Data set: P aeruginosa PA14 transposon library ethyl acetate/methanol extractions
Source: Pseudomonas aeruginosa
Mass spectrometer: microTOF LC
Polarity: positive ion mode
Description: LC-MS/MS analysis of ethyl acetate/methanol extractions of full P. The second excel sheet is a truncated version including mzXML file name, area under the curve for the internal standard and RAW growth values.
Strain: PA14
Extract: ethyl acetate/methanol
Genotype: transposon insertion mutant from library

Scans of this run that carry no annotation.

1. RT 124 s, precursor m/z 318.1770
84.084/18,120.083/24,125.074/25,135.088/13,
147.114/15,153.103/24,158.062/15,181.095/18,
217.130/17,227.117/50,244.163/37,255.115/31,
300.170/100,301.170/29

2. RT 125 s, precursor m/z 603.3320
136.077/8,147.075/10,169.133/11,197.129/19,
227.103/7,233.129/7,244.130/100,245.129/10,
261.127/5,360.191/5,407.188/13,504.242/7

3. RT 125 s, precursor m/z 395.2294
70.067/34,86.097/25,110.075/79,155.094/100,
181.097/22,183.143/18,208.105/21,217.118/49,
226.126/24,249.096/50,266.124/98,314.161/18,
345.172/19,363.181/27

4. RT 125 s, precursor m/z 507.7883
110.072/39,159.089/17,217.116/100,235.116/36,
266.128/35,314.171/60,328.178/24,339.199/16,
345.170/35,346.159/24,363.178/41,473.222/31,
474.210/24,491.242/14

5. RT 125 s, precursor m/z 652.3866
181.096/5,208.106/16,209.093/10,217.118/18,
226.121/7,276.167/6,314.171/100,315.174/20,
321.187/5,322.179/12,323.173/5,339.200/21,
427.251/7,634.351/10

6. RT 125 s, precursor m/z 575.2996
70.069/26,120.084/31,213.135/18,216.090/20,
217.131/62,226.119/37,230.112/52,244.131/24,
245.128/71,246.131/25,323.177/22,331.160/83,
428.208/100,575.298/26

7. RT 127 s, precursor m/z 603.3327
136.075/8,147.076/14,169.133/12,197.128/24,
227.103/7,233.128/13,244.130/100,245.134/11,
261.126/5,360.183/5,407.191/10,504.244/6

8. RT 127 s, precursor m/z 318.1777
102.096/14,120.083/15,125.072/23,130.073/10,
147.112/16,153.101/40,181.096/20,199.111/11,
217.135/25,227.119/43,244.166/40,255.110/36,
300.172/100,301.169/21

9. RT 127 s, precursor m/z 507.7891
110.075/14,208.107/22,217.119/100,218.123/16,
235.122/16,237.114/16,249.098/12,266.125/32,
314.171/85,328.185/21,346.156/28,363.178/40,
473.217/14,474.211/36

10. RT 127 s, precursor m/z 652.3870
180.114/7,195.111/6,198.121/5,208.108/17,
217.117/32,218.123/5,226.120/7,276.170/7,
314.171/100,315.174/15,321.192/8,322.180/13,
339.203/16,634.359/10

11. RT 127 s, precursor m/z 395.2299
70.067/37,110.071/58,155.093/75,183.153/29,
194.096/15,217.117/64,249.103/41,266.124/100,
267.128/21,276.161/15,300.149/20,329.154/16,
345.167/21,363.168/21

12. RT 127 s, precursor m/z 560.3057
185.094/4,203.102/34,217.119/100,218.122/10,
231.098/52,232.099/6,245.111/7

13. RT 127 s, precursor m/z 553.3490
147.077/20,183.150/14,195.101/4,197.130/5,
211.142/39,212.103/17,227.104/5,229.151/12,
244.128/100,245.131/11,292.205/6,310.221/5,
327.167/6,440.249/5

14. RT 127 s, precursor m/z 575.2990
70.067/14,120.083/24,215.133/13,217.133/87,
226.119/41,227.103/23,244.129/25,245.127/43,
314.154/15,323.170/13,331.158/31,411.183/13,
428.211/100,429.214/23

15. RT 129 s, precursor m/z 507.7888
110.073/12,191.080/14,209.092/16,217.118/100,
235.121/15,237.116/18,266.125/24,314.173/53,
328.178/12,345.167/13,346.150/18,363.178/28,
473.221/17,474.209/33

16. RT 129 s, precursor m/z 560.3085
203.103/28,217.119/100,218.120/11,231.098/47,
232.099/6,245.116/5

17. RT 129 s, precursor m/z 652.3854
180.113/7,181.095/7,207.096/7,208.108/22,
209.094/7,211.142/7,217.118/36,276.171/13,
314.171/100,315.176/27,321.191/11,322.181/14,
339.203/21,634.362/10

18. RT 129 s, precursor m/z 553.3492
147.077/12,183.148/22,184.110/6,196.057/5,
197.128/5,211.145/33,212.105/14,227.102/8,
230.112/6,244.130/100,245.134/14,310.213/8,
327.167/10,343.196/6

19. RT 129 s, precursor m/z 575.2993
120.079/9,198.125/17,211.147/12,215.139/9,
216.100/14,217.127/72,226.115/20,229.153/10,
234.107/13,245.127/29,314.152/8,331.160/39,
428.209/100,429.220/11

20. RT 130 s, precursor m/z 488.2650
70.067/12,120.084/16,147.080/23,197.128/18,
211.141/11,217.132/50,218.145/10,243.141/20,
244.127/100,245.129/34,246.138/11,247.108/9,
341.184/78,343.190/11

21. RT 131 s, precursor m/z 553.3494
147.077/9,169.131/5,183.151/10,211.145/23,
212.114/4,227.103/5,244.130/100,245.131/13,
310.212/5

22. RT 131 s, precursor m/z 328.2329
70.066/33,72.082/13,86.098/23,169.133/30,
183.148/25,185.162/10,208.109/8,215.139/84,
216.139/15,229.153/100,230.154/19,258.165/7,
276.175/10,300.128/7

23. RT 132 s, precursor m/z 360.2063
70.067/11,104.057/18,112.087/6,132.115/7,
138.071/6,153.102/6,158.126/6,181.099/12,
186.083/5,192.086/6,195.075/9,229.155/100,
230.155/9,255.122/7

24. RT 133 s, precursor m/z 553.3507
147.077/17,183.150/12,211.145/29,212.145/4,
227.105/6,244.131/100,245.133/12,310.216/8

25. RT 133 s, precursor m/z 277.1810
70.067/100,84.044/35,86.096/60,98.060/17,
126.054/23,130.050/78,147.079/27,151.123/17,
169.134/88,183.150/92,197.135/21,211.144/80,
227.105/39,244.129/54

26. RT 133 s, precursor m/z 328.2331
70.066/15,86.097/17,169.146/6,183.155/16,
184.153/4,191.037/5,211.142/5,215.138/100,
216.143/23,217.137/5,229.156/14,230.161/5,
274.179/4,322.171/6

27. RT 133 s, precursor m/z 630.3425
129.101/10,147.076/11,227.104/5,231.147/5,
240.137/13,244.130/100,245.130/16,246.135/4,
369.198/5,387.198/5,391.200/15,484.248/5

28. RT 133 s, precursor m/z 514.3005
70.068/12,127.084/14,155.081/36,169.134/32,
187.071/15,197.130/31,243.136/25,261.142/12,
284.125/100,285.131/11,318.167/19,397.205/14,
415.218/72,416.217/16

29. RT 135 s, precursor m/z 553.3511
147.078/14,169.134/4,183.150/16,211.145/26,
227.103/6,244.131/100,245.133/15,310.211/4

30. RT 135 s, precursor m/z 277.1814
70.067/87,84.046/29,86.099/26,98.054/12,
115.087/13,130.051/20,169.134/68,181.099/13,
183.148/100,211.147/65,212.150/14,227.098/25,
244.131/33,264.203/20

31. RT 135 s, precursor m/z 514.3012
127.087/14,155.081/34,169.135/20,187.071/14,
197.129/26,243.135/30,284.124/86,285.126/11,
318.161/11,355.197/17,383.189/14,397.206/14,
415.218/100,416.221/15

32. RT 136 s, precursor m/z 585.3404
70.067/20,183.149/18,195.078/19,198.126/24,
211.144/20,226.117/100,230.112/17,244.130/20,
355.162/63,356.147/21,357.182/39,373.174/19,
468.249/35,472.239/70

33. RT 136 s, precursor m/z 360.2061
70.067/16,104.053/7,120.083/9,125.073/6,
183.145/6,184.157/5,201.118/11,217.133/10,
224.088/5,228.085/4,229.155/100,230.160/12,
247.114/8,263.144/9

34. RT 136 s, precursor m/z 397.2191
70.065/18,110.071/11,166.057/6,169.066/14,
176.074/7,183.151/12,206.124/6,217.116/11,
229.157/100,241.154/7,242.049/6,249.100/21,
266.114/26,267.132/7

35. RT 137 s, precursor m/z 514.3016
127.089/16,155.083/33,159.078/27,169.135/29,
197.127/27,229.154/62,243.131/26,254.144/15,
256.127/15,284.123/100,318.165/19,397.210/15,
415.219/91,416.224/17

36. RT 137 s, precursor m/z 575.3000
70.065/9,120.081/20,195.111/14,216.095/9,
217.132/63,218.135/16,226.118/35,234.105/14,
245.129/52,323.166/8,331.162/46,332.161/10,
428.212/100,429.214/15

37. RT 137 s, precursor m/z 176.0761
104.057/6,106.063/19,119.034/9,120.044/6,
120.135/7,121.048/10,130.067/23,132.058/9,
158.061/36,159.070/100,160.072/26,162.054/9,
174.096/12,176.074/15

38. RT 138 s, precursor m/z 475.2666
116.069/27,136.071/15,169.137/31,197.128/42,
229.153/10,233.128/100,234.127/17,249.090/8,
261.123/66,262.113/7,279.139/15,360.187/8,
376.189/11,377.187/11

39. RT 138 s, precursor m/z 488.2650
120.079/23,126.052/8,147.076/24,187.110/8,
217.133/74,218.139/13,227.105/13,233.120/12,
244.130/90,245.124/45,246.133/10,279.135/11,
341.179/100,342.188/21

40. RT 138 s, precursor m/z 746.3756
147.116/13,167.079/14,195.073/23,217.136/88,
226.153/31,229.155/11,244.164/100,245.166/17,
259.075/41,292.129/18,475.198/14,488.281/19,
682.357/84,683.360/19

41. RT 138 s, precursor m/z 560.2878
120.081/4,141.102/10,169.098/30,245.113/100,
246.119/5,316.163/7,392.173/8

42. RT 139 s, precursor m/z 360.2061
70.066/11,104.053/5,181.095/4,229.155/100,
230.158/13

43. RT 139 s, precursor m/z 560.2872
120.081/5,141.104/10,169.098/26,217.131/4,
245.115/100,246.116/9,316.166/6,392.187/4

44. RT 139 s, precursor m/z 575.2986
70.069/13,120.081/18,198.123/17,216.102/10,
217.133/49,226.117/29,234.110/24,245.128/34,
314.135/10,331.163/43,332.165/11,428.214/100,
429.216/21,486.261/11

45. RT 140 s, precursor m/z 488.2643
70.068/28,120.083/24,126.054/13,147.077/15,
211.140/11,217.134/67,227.107/11,233.128/17,
244.129/100,245.126/55,261.125/11,324.160/9,
341.183/98,342.182/16

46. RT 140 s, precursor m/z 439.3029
116.074/21,134.100/12,183.151/95,197.125/18,
209.118/12,211.145/100,212.144/14,213.124/66,
229.158/50,244.116/13,324.224/15,326.208/99,
327.204/22,357.170/12

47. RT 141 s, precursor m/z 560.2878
70.067/4,120.083/5,141.102/9,169.097/25,
217.132/7,245.115/100,246.118/11,316.165/7,
392.180/6

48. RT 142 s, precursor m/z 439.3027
86.097/15,98.060/12,116.070/13,183.149/100,
195.110/17,211.142/100,212.142/23,213.122/20,
216.126/10,229.155/97,230.155/16,244.125/11,
326.206/75,327.211/10

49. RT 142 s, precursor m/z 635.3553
70.068/11,195.113/13,203.115/6,211.144/6,
217.119/47,218.125/7,230.110/7,244.126/12,
296.154/7,314.172/100,315.180/7,341.177/16,
360.200/13,472.236/5

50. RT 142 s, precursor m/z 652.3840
183.149/8,208.110/11,211.143/8,217.121/31,
226.117/9,244.121/8,314.172/100,315.168/13,
321.195/9,322.178/8,339.199/18,427.254/7,
436.246/8,634.354/16

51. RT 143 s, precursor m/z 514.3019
70.067/5,159.076/12,187.071/8,229.155/100,
230.157/14

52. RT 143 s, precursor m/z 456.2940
115.084/16,197.128/48,198.124/29,226.117/100,
227.122/16,242.155/28,243.135/31,244.134/19,
260.163/21,263.141/22,307.177/19,340.188/27,
357.213/58,360.188/35

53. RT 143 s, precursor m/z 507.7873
181.097/29,191.079/28,209.090/40,217.118/100,
223.121/22,235.118/22,249.105/22,314.169/37,
315.163/19,336.189/19,345.168/23,363.164/21,
392.158/34,474.211/32

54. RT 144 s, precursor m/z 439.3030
70.067/8,98.064/11,110.071/7,116.073/17,
147.111/10,183.151/75,211.145/100,212.148/9,
213.125/20,229.154/62,236.213/7,326.208/79,
340.197/7,342.140/7

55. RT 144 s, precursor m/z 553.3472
70.065/12,167.084/14,183.151/16,184.114/9,
195.080/22,211.146/20,212.104/44,213.110/9,
229.155/100,309.143/16,325.185/27,326.176/19,
422.234/9,440.253/30

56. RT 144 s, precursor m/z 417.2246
116.074/11,120.079/12,127.086/44,155.081/100,
156.089/8,159.068/7,202.105/9,216.118/8,
217.131/22,244.165/10,256.144/7,263.141/11,
274.165/9,322.173/6

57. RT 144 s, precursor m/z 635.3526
155.087/7,181.099/8,203.112/8,211.145/14,
217.121/43,229.152/15,267.115/12,296.162/18,
314.173/100,315.173/16,328.167/8,341.184/27,
342.190/19,431.223/8

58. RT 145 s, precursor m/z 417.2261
70.067/10,116.072/11,120.079/9,127.086/36,
128.085/4,155.082/100,156.080/12,159.067/5,
216.094/5,217.132/15,229.152/6,283.963/5,
287.162/4,302.144/9

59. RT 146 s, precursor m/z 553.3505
183.149/10,184.109/11,211.149/14,212.103/40,
229.154/100,230.157/13,239.138/7,267.134/9,
308.162/9,309.146/15,325.188/16,326.181/9,
343.194/11,440.245/11

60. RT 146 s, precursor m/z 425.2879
70.068/9,86.097/11,98.065/7,116.069/23,
130.066/7,169.133/56,183.150/37,197.128/42,
199.128/7,211.144/100,212.147/9,213.144/6,
215.136/26,310.214/11

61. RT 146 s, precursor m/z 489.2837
70.067/18,86.099/18,116.072/13,136.075/23,
183.150/32,211.145/54,233.128/100,234.126/14,
245.128/18,261.126/50,263.139/13,279.134/40,
374.204/12,376.176/13

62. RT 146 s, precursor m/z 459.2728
70.068/24,166.087/10,169.135/49,195.111/9,
197.128/18,226.119/9,229.160/10,243.130/7,
263.138/100,264.139/15,331.773/7,360.192/42,
361.192/8,362.195/11

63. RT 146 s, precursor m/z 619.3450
120.084/24,129.106/13,147.109/19,201.109/11,
217.126/13,229.098/37,244.166/100,263.139/11,
360.180/13,376.165/42,378.179/14,391.236/28,
488.274/19,601.308/13

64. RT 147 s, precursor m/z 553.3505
183.149/9,184.110/10,195.077/6,211.146/17,
212.103/40,229.155/100,230.157/13,267.130/6,
309.147/13,325.187/22,326.182/8,343.196/10,
440.249/21,441.247/7

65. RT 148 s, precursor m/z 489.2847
70.065/10,116.072/17,136.076/46,183.148/42,
184.148/7,211.144/100,212.146/12,233.129/98,
234.130/16,261.123/62,262.126/7,263.140/11,
279.133/28,376.189/10

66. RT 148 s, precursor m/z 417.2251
70.071/4,116.071/14,120.080/8,127.088/66,
155.082/100,156.079/9,201.121/8,217.133/9,
244.165/9,274.153/13,302.150/14

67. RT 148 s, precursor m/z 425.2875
86.097/11,116.070/13,169.133/80,170.144/7,
183.149/54,184.150/10,197.129/46,198.139/5,
211.144/100,212.148/22,215.139/16,245.152/5,
312.192/6,382.005/5

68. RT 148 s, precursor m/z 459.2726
69.902/5,70.067/13,167.090/4,169.133/29,
195.116/6,197.128/29,229.154/5,245.128/4,
246.096/5,263.138/100,264.142/15,360.189/61,
361.190/24

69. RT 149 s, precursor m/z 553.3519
167.082/9,183.150/11,184.109/9,195.075/8,
211.145/14,212.103/36,229.155/100,230.156/13,
267.134/8,309.146/14,325.188/25,326.177/9,
343.196/8,440.247/22

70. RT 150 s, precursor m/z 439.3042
70.067/12,86.099/4,183.148/55,184.153/4,
211.145/31,229.155/100,230.156/12,326.206/68,
327.212/8

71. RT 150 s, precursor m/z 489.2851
116.071/16,120.083/14,136.075/31,183.148/35,
211.144/50,217.135/11,233.129/81,234.132/8,
245.129/100,246.134/17,261.123/50,263.138/34,
279.135/22,376.184/14

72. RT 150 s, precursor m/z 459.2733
70.066/14,98.062/6,169.133/38,195.113/9,
197.125/16,229.154/7,263.138/100,264.140/17,
360.191/63,361.193/17

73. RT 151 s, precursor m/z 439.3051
70.066/9,86.098/8,98.060/7,183.149/33,
184.150/6,211.145/29,229.155/100,230.157/12,
326.208/61,327.212/12

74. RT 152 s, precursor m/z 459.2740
70.068/9,98.063/5,166.088/4,167.119/4,
169.132/36,170.138/5,195.110/6,197.127/20,
229.153/8,263.139/100,264.142/14,360.192/73,
361.192/15

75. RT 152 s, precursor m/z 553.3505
167.082/9,183.152/8,184.112/9,211.141/12,
212.104/34,229.155/100,230.160/14,309.151/17,
310.144/8,325.189/25,326.200/8,343.181/8,
423.220/11,440.245/19

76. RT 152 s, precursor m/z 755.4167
184.107/12,185.092/7,212.103/67,213.107/10,
226.121/7,229.155/100,230.156/10,309.151/6,
316.154/6,325.184/6,354.164/8,440.250/50,
441.251/12,527.241/6

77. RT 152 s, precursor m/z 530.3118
127.087/24,128.086/7,155.081/28,156.083/14,
184.070/11,217.131/9,229.154/100,230.153/22,
245.129/7,284.099/20,286.176/13,302.151/13,
383.236/10,393.218/7

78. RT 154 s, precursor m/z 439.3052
70.067/7,86.097/11,98.059/5,183.149/46,
184.155/4,195.111/4,211.145/34,212.148/5,
229.156/100,230.157/7,326.208/59,327.212/10

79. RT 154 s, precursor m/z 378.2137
86.097/31,115.060/23,131.083/19,157.066/27,
167.080/77,175.072/24,184.107/94,195.073/19,
201.119/25,203.071/43,212.104/32,229.158/100,
239.134/22,309.146/36

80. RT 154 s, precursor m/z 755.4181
167.083/7,184.108/8,212.104/64,213.106/5,
229.156/100,230.157/8,288.156/5,309.152/11,
316.150/8,343.199/7,413.198/6,440.249/67,
441.251/14,527.245/5

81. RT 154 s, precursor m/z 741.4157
155.080/31,183.146/26,217.135/33,230.113/100,
240.174/20,284.148/23,302.150/28,337.223/39,
365.217/35,366.223/20,484.294/68,485.296/22,
512.286/60,513.293/24

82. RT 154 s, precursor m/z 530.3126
70.067/5,120.080/5,127.088/14,155.086/14,
229.155/100,230.158/9,263.139/4,284.127/5,
286.175/6,302.153/6,337.209/4,383.224/11,
393.204/8,399.213/6

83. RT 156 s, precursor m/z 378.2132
70.063/26,86.098/51,157.059/41,167.082/70,
175.074/19,183.155/18,203.062/26,212.100/50,
213.106/17,229.157/100,230.159/15,239.134/19,
309.143/24,316.149/18

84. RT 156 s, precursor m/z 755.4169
167.080/8,184.109/10,203.068/7,212.103/72,
213.104/8,229.156/100,230.158/11,309.154/5,
316.151/7,325.190/5,343.198/8,440.252/54,
441.252/12,442.251/7

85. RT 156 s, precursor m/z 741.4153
155.082/28,183.150/34,211.140/20,217.136/28,
230.115/100,240.168/22,252.135/30,337.221/36,
365.218/34,484.289/50,497.265/17,512.283/82,
513.292/29,594.323/18

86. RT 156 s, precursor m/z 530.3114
70.067/6,127.087/33,155.083/29,156.084/6,
217.133/13,229.156/100,230.159/14,244.129/6,
284.137/16,286.173/9,300.128/6,302.156/6,
383.231/26,530.315/6

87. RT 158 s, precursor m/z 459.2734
70.068/13,169.135/30,170.135/4,195.116/4,
197.128/18,263.140/100,264.143/19,265.141/6,
360.193/48,361.194/13

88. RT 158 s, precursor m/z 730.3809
84.081/4,129.100/7,147.112/9,217.134/18,
226.155/16,244.167/100,245.169/17,340.134/13,
391.244/5,459.213/5,487.198/5,488.292/11

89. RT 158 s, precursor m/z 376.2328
87.100/10,120.083/17,139.083/7,147.119/8,
167.081/8,197.137/12,202.099/10,211.086/10,
219.097/7,229.155/100,230.153/25,243.071/8,
263.136/14,282.141/8

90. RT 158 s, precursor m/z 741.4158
155.084/42,183.148/47,217.129/32,230.117/100,
231.117/30,245.127/37,302.157/25,337.223/52,
365.224/40,399.208/28,440.248/24,484.291/35,
512.288/77,513.284/24

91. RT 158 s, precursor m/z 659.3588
120.081/9,169.096/14,199.111/22,217.136/11,
227.103/22,229.123/10,245.118/25,247.134/15,
298.165/13,316.167/15,326.189/11,344.179/100,
345.177/23,374.175/12
